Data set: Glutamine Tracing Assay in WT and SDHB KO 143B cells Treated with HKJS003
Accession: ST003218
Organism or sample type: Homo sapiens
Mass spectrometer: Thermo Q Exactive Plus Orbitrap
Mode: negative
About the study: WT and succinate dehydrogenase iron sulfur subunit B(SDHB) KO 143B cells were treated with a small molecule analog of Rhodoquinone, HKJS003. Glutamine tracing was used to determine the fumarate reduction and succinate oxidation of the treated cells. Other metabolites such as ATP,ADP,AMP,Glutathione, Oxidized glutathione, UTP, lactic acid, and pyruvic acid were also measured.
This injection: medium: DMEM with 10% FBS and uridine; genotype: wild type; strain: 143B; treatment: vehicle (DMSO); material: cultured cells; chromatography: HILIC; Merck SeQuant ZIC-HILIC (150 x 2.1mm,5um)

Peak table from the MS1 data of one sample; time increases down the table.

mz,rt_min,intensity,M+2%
188.980,8.74,1.8e5,-
118.032,8.74,1.7e5,-
135.067,8.74,1.5e5,-
324.105,8.74,1.5e5,-
322.091,8.74,1.5e5,-
273.966,8.74,8.7e4,-
310.129,8.74,8.2e4,-
361.047,8.74,7.8e4,-
374.105,8.74,7.8e4,-
249.978,8.74,7.5e4,-
245.971,8.74,6.9e4,-
248.981,8.74,6.8e4,-
307.115,8.74,6.8e4,-
348.094,8.74,5.3e4,-
388.101,8.74,6.8e4,-
326.112,8.76,3.7e5,-
187.983,8.76,2.4e5,-
321.095,8.76,2.1e5,-
96.976,8.76,1.8e5,-
327.109,8.76,1.8e5,-
157.026,8.76,1.5e5,-
97.110,8.76,1.2e5,-
468.130,8.76,1.1e5,-
309.132,8.76,1.1e5,-
323.109,8.76,8.3e4,-
323.095,8.76,6.8e4,-
253.144,8.76,5.4e4,-
358.044,8.76,5.2e4,-
325.115,8.77,1.8e5,-
325.102,8.77,6.5e4,-
397.115,8.79,1.4e5,-
165.040,8.79,1.3e5,-
127.075,8.79,1.0e5,-
168.027,8.79,9.7e4,-
319.088,8.79,7.0e4,-
342.087,8.79,5.2e4,-
489.143,8.79,5.2e4,-
334.128,8.79,4.0e5,-
333.119,8.79,8.1e4,-
95.960,8.81,4.1e5,-
335.126,8.81,3.2e5,-
117.020,8.81,2.1e5,-
178.061,8.81,1.8e5,-
200.057,8.81,1.6e5,-
165.077,8.81,1.6e5,-
119.029,8.81,1.4e5,-
98.035,8.81,1.3e5,-
329.112,8.81,1.2e5,-
159.030,8.81,1.0e5,-
115.050,8.81,9.2e4,-
267.072,8.81,8.5e4,-
211.134,8.81,6.4e4,-
226.084,8.81,5.3e4,-
330.109,8.81,9.4e4,-
174.088,8.83,2.1e5,-
154.027,8.83,1.7e5,-
117.074,8.83,9.2e4,-
99.008,8.83,8.5e4,-
220.032,8.86,1.0e5,-
195.051,8.86,9.7e4,-
87.019,8.86,8.1e4,-
111.008,8.86,7.5e4,-
332.123,8.86,7.4e4,-
180.066,8.86,6.1e4,-
357.108,8.86,5.5e4,-
300.049,8.88,3.8e5,2
245.062,8.88,3.3e5,-
218.035,8.88,2.7e5,-
343.091,8.88,1.8e5,-
94.003,8.88,1.7e5,-
120.019,8.88,1.6e5,-
164.082,8.88,1.3e5,-
142.040,8.88,1.1e5,-
180.077,8.88,1.0e5,-
135.019,8.88,8.9e4,-
137.045,8.88,8.6e4,-
252.100,8.88,8.5e4,-
242.080,8.88,7.5e4,-
199.097,8.88,6.1e4,-
156.066,8.88,5.7e4,-
128.071,8.88,5.6e4,-
89.042,8.90,2.5e5,-
90.039,8.90,1.8e5,-
118.013,8.90,1.1e5,-
187.097,8.90,9.1e4,-
182.963,8.90,8.9e4,-
206.957,8.90,8.1e4,-
226.048,8.90,7.6e4,-
210.971,8.90,7.4e4,-
411.131,8.90,6.7e4,-
217.073,8.90,6.3e4,-
243.075,8.90,5.2e4,-
119.016,8.93,3.6e5,-
90.046,8.93,3.1e5,-
91.043,8.93,2.9e5,-
214.073,8.93,2.1e5,-
119.024,8.93,2.0e5,-
548.192,8.93,1.6e5,-
199.062,8.93,1.5e5,-
203.093,8.93,1.4e5,-
301.046,8.93,1.4e5,-
146.054,8.93,1.4e5,-
170.046,8.93,1.3e5,-
199.073,8.93,1.2e5,-
205.073,8.93,1.2e5,-
427.125,8.93,1.1e5,-
117.009,8.93,1.0e5,-
246.063,8.93,9.7e4,-
226.073,8.93,9.4e4,-
169.051,8.93,9.2e4,-
138.047,8.93,8.6e4,-
197.082,8.93,8.4e4,-
186.157,8.93,7.4e4,-
98.973,8.93,7.3e4,-
141.030,8.93,7.1e4,-
127.039,8.93,6.4e4,-
227.105,8.93,6.3e4,-
365.125,8.93,6.1e4,-
306.052,8.93,6.0e4,-
246.100,8.93,5.8e4,-
190.062,8.93,5.2e4,-
141.066,8.93,5.2e4,-
278.116,8.93,5.2e4,-
335.139,8.93,5.2e4,-
184.062,8.95,2.5e5,-
196.062,8.95,1.6e5,-
191.057,8.95,1.4e5,-
200.094,8.95,1.4e5,-
191.093,8.95,1.4e5,-
204.089,8.95,1.3e5,-
103.998,8.95,8.6e4,-
148.062,8.95,8.4e4,-
176.082,8.95,6.7e4,-
156.056,8.97,1.3e5,-
211.073,8.97,1.2e5,-
217.083,8.97,8.6e4,-
151.039,8.97,8.2e4,-
182.047,8.97,8.0e4,-
147.055,8.97,6.9e4,-
165.019,8.97,5.9e4,-
449.108,8.97,5.7e4,-
191.019,9.00,2.1e5,-
229.012,9.00,8.3e4,-
272.054,9.00,1.1e5,-
190.017,9.02,1.1e5,-
169.086,9.02,8.0e4,-
233.078,9.02,7.8e4,-
247.094,9.02,5.7e4,-
115.920,9.02,5.6e4,-
256.020,9.03,5.7e4,-
112.039,9.05,4.2e5,-
259.023,9.05,1.9e5,-
119.060,9.05,1.7e5,-
149.060,9.05,5.7e4,-
429.013,9.05,6.0e4,-
270.932,9.05,5.2e4,-
789.142,9.07,1.2e5,-
219.007,9.07,6.4e4,-
131.083,9.09,3.3e5,-
103.034,9.09,9.5e4,-
76.038,9.09,9.4e4,-
107.052,9.09,9.3e4,-
154.050,9.09,8.6e4,-
314.042,9.09,8.2e4,-
232.010,9.09,7.9e4,-
393.095,9.09,7.5e4,-
120.980,9.09,7.0e4,-
164.115,9.09,5.9e4,-
219.088,9.09,5.4e4,-
251.972,9.09,5.4e4,-
688.998,9.10,5.8e4,-
151.042,9.12,2.2e5,-
192.017,9.12,1.4e5,-
133.065,9.12,7.4e4,-
153.091,9.12,7.1e4,-
188.093,9.12,6.8e4,-
153.030,9.12,6.5e4,-
130.058,9.12,6.1e4,-
606.035,9.12,1.8e5,-
611.080,9.14,3.4e5,11
323.029,9.14,1.9e5,-
706.001,9.17,2.4e5,-
377.034,9.17,8.2e4,-
563.069,9.17,6.3e4,-
402.995,9.17,2.5e5,-
322.045,9.17,6.1e4,-
604.059,9.17,6.0e4,-
684.052,9.19,1.3e5,-
116.042,9.19,7.7e4,-
150.001,9.19,6.0e4,-
156.066,9.19,6.0e4,-
614.137,9.21,3.2e5,14
481.167,9.21,2.9e5,-
495.183,9.21,2.5e5,-
707.000,9.21,1.8e5,-
182.996,9.21,1.8e5,-
304.035,9.21,1.5e5,-
509.199,9.21,1.4e5,-
613.140,9.21,1.2e5,-
467.151,9.21,1.1e5,-
